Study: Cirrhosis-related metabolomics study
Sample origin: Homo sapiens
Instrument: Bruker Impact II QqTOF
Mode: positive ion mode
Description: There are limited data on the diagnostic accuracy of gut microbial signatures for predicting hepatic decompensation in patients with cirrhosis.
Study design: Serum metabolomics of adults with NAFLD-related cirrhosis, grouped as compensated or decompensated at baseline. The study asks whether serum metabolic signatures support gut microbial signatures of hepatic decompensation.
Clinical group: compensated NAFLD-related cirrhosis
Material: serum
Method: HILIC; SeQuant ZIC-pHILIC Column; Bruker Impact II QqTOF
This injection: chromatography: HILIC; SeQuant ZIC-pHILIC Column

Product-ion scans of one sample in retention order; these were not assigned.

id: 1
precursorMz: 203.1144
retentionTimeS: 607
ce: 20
mass: [85.0287, 137.0289, 119.0191]
height: [100, 58, 49]

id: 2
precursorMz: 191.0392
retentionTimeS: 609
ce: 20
mass: [137.0584, 109.0651]
height: [100, 76]

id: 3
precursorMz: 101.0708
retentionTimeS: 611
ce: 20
mass: [84.0446]
height: [100]

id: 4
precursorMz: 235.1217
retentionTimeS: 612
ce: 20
mass: [93.0711, 135.0790]
height: [100, 49]

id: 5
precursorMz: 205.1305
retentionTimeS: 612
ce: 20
mass: [85.0288]
height: [100]

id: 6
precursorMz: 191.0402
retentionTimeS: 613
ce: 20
mass: [137.0573, 109.0641]
height: [100, 82]

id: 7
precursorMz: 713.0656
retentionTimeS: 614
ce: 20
mass: [338.0508, 340.0473, 446.0544, 499.0578, 393.0506, 179.0394, 444.0569, 177.0426, 391.0545, 448.0513, 501.0544, 342.0444, 497.0612, 336.0542, 553.0596, 395.0493, 552.0630, 554.0593, 71.0374, 285.0461, 555.0569, 287.0445, 447.0524, 503.0525, 339.0487, 88.0638, 551.0670, 445.0544, 392.0534, 181.0361, 442.0578, 283.0501, 389.0573, 450.0483, 394.0487, 341.0468]
height: [100, 72, 54, 45, 39, 35, 32, 31, 30, 28, 27, 23, 23, 23, 17, 16, 14, 13, 12, 11, 9, 9, 9, 9, 8, 8, 8, 8, 7, 7, 7, 7, 7, 5, 4, 4]

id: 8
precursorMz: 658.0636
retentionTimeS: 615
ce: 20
mass: [338.0479]
height: [100]

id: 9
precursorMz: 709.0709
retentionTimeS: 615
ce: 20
mass: [338.0515, 336.0544, 444.0580, 177.0428, 391.0548, 497.0606, 340.0487, 446.0549, 499.0585, 179.0400, 393.0507, 389.0570, 442.0615, 552.0645, 495.0659, 551.0642, 71.0373, 283.0514, 553.0594, 445.0565, 285.0477, 501.0544, 88.0637, 550.0686, 337.0531, 448.0516, 392.0540, 339.0503, 287.0443, 342.0449, 549.0687, 390.0572, 443.0596, 554.0605, 447.0552, 498.0614]
height: [100, 70, 53, 42, 42, 40, 39, 35, 32, 24, 24, 23, 21, 18, 17, 14, 14, 13, 12, 11, 11, 10, 10, 9, 8, 7, 7, 6, 6, 5, 5, 5, 4, 4, 4, 4]

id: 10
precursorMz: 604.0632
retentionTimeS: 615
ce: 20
mass: [338.0482]
height: [100]

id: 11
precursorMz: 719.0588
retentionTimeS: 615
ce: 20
mass: [342.0447, 340.0480, 448.0507, 344.0419, 503.0516, 450.0497, 395.0489, 338.0507, 501.0548, 505.0486, 179.0392, 393.0509, 397.0443, 181.0369, 446.0536, 287.0439, 452.0472, 289.0405, 556.0565, 177.0428, 555.0539, 499.0537, 285.0481, 71.0376, 341.0462, 449.0490, 343.0430, 399.0449, 557.0506, 391.0561, 90.0608, 346.0392, 447.0485, 88.0638, 73.0345, 507.0397]
height: [100, 93, 36, 35, 33, 31, 30, 30, 28, 21, 20, 20, 18, 18, 16, 12, 12, 10, 10, 9, 9, 7, 7, 7, 7, 6, 5, 5, 5, 5, 5, 5, 4, 4, 4, 4]

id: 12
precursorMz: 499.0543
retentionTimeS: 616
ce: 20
mass: [179.0387]
height: [100]

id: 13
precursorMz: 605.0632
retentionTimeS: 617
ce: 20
mass: [338.0522]
height: [100]

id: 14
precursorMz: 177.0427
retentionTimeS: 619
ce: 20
mass: [113.0598, 70.0651, 71.0495, 67.0544, 95.0489, 123.0437, 141.0527]
height: [100, 79, 75, 49, 47, 42, 39]

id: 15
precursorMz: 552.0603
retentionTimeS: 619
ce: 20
mass: [338.0501, 340.0492, 179.0398, 71.0375, 339.0469, 177.0424, 337.0510, 336.0522, 444.0578, 285.0488, 283.0480, 341.0478, 342.0435, 446.0556, 392.0552]
height: [100, 82, 54, 49, 48, 44, 30, 25, 23, 20, 18, 18, 16, 16, 16]

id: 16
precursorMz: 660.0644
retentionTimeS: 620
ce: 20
mass: [338.0512, 340.0493]
height: [100, 75]

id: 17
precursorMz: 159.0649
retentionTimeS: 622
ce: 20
mass: [71.0496, 113.0594, 95.0496, 70.0650]
height: [100, 55, 40, 40]

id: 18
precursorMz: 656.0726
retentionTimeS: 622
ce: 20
mass: [338.0493]
height: [100]

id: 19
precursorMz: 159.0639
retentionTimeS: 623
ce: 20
mass: [71.0494, 70.0648, 113.0599, 113.0705, 67.0550]
height: [100, 81, 70, 42, 38]

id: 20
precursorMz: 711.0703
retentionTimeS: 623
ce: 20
mass: [338.0510, 340.0482, 444.0573, 446.0554, 177.0433, 336.0536, 499.0573, 391.0544, 179.0396, 497.0601, 393.0522, 501.0535, 552.0626, 553.0599, 448.0518, 71.0373, 342.0451, 88.0640, 554.0604, 442.0610, 551.0666, 389.0571, 285.0475, 395.0481, 495.0647, 392.0521, 283.0504, 339.0490, 287.0445, 445.0578, 181.0372, 550.0641, 447.0537, 73.0340, 555.0577, 394.0525]
height: [100, 60, 50, 49, 47, 46, 45, 41, 39, 38, 34, 22, 20, 18, 17, 16, 13, 13, 13, 13, 13, 12, 11, 10, 9, 9, 9, 8, 8, 8, 8, 7, 6, 6, 5, 5]

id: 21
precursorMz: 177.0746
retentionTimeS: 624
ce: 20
mass: [70.0655, 113.0711, 113.0603, 71.0494, 159.0756, 123.0438, 67.0544, 141.0540, 95.0494, 116.0713, 114.0553, 115.0875, 160.0747]
height: [100, 43, 39, 36, 35, 15, 14, 13, 10, 9, 8, 5, 3]

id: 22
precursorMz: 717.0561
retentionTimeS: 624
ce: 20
mass: [340.0484, 342.0455, 448.0516, 338.0512, 501.0541, 446.0554, 395.0499, 503.0508, 393.0517, 179.0398, 450.0503, 499.0592, 344.0426, 177.0430, 287.0449, 181.0363, 554.0586, 555.0559, 391.0534, 285.0472, 397.0459, 505.0488, 71.0374, 556.0546, 336.0538, 339.0521, 394.0496, 553.0626, 447.0552, 444.0566, 341.0453, 88.0641, 449.0523, 289.0420, 73.0347, 90.0608]
height: [100, 63, 52, 51, 42, 35, 31, 31, 30, 29, 23, 23, 16, 16, 15, 15, 12, 12, 12, 11, 11, 9, 9, 9, 9, 9, 8, 8, 8, 8, 7, 6, 6, 6, 5, 5]

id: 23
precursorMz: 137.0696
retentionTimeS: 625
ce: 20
mass: [137.0703, 101.0240]
height: [100, 53]

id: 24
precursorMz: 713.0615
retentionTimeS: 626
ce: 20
mass: [338.0514, 340.0484, 446.0547, 499.0575, 179.0398, 393.0509, 444.0581, 177.0425, 391.0542, 501.0545, 448.0522, 336.0544, 342.0458, 497.0622, 395.0484, 552.0624, 285.0479, 554.0585, 553.0614, 71.0373, 88.0639, 339.0496, 181.0375, 503.0524, 551.0627, 392.0535, 447.0549, 445.0571, 555.0581, 287.0454, 389.0571, 283.0511, 450.0484, 394.0511, 442.0600, 73.0339]
height: [100, 87, 61, 54, 45, 45, 45, 42, 39, 39, 33, 32, 29, 29, 20, 20, 17, 17, 17, 15, 14, 13, 12, 12, 11, 10, 10, 10, 9, 9, 9, 8, 8, 7, 7, 7]

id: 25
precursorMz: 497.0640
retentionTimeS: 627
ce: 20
mass: [184.0725, 177.0416]
height: [100, 69]

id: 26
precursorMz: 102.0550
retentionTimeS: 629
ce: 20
mass: [84.0451]
height: [100]

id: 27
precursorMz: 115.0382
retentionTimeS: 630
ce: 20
mass: [70.0651]
height: [100]

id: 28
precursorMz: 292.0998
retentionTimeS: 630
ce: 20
mass: [148.0594, 130.0491, 84.0445, 102.0552, 276.1443, 230.1380, 258.1336, 86.0966, 132.1015, 212.1267, 277.1461, 88.0395, 97.0283, 161.0686, 144.1003, 87.0311, 85.0286, 248.1468, 127.0392, 128.1064, 98.0969, 143.0558, 231.1396]
height: [100, 33, 28, 23, 21, 8, 7, 6, 3, 3, 3, 2, 2, 2, 2, 2, 2, 2, 1, 1, 1, 1, 1]

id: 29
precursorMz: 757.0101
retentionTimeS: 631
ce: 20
mass: [383.9971, 381.9999, 385.9958, 490.0038, 543.0064, 492.0004, 437.0030, 380.0031, 545.0090, 328.9967, 435.0002, 184.0708, 488.0053, 438.9987, 330.9926, 541.0150, 547.0045]
height: [100, 93, 48, 38, 35, 32, 30, 30, 24, 23, 22, 21, 20, 18, 14, 13, 12]

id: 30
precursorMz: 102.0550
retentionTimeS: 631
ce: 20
mass: [84.0446]
height: [100]

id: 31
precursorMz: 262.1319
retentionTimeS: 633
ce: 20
mass: [116.0703, 115.0863, 262.1281]
height: [100, 76, 63]

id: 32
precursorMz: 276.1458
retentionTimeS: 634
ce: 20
mass: [262.1279, 216.1211, 260.1135, 72.0811]
height: [100, 89, 62, 62]

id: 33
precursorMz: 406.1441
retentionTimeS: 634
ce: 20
mass: [148.0585]
height: [100]

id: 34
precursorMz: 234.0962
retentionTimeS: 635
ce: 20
mass: [72.0806]
height: [100]

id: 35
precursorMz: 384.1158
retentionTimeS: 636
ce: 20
mass: [252.0735, 384.1149]
height: [100, 58]

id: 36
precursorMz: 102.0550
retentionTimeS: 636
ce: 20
mass: [84.0444]
height: [100]

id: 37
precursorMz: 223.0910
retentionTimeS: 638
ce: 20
mass: [125.0587]
height: [100]

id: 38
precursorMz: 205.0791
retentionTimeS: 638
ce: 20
mass: [125.0591, 97.0652]
height: [100, 76]

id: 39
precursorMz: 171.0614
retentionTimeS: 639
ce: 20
mass: [124.0861, 83.0601, 109.0772, 96.0694, 97.0753]
height: [100, 12, 11, 11, 11]

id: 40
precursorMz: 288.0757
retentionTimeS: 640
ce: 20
mass: [106.0498, 126.0210, 168.0312]
height: [100, 98, 33]
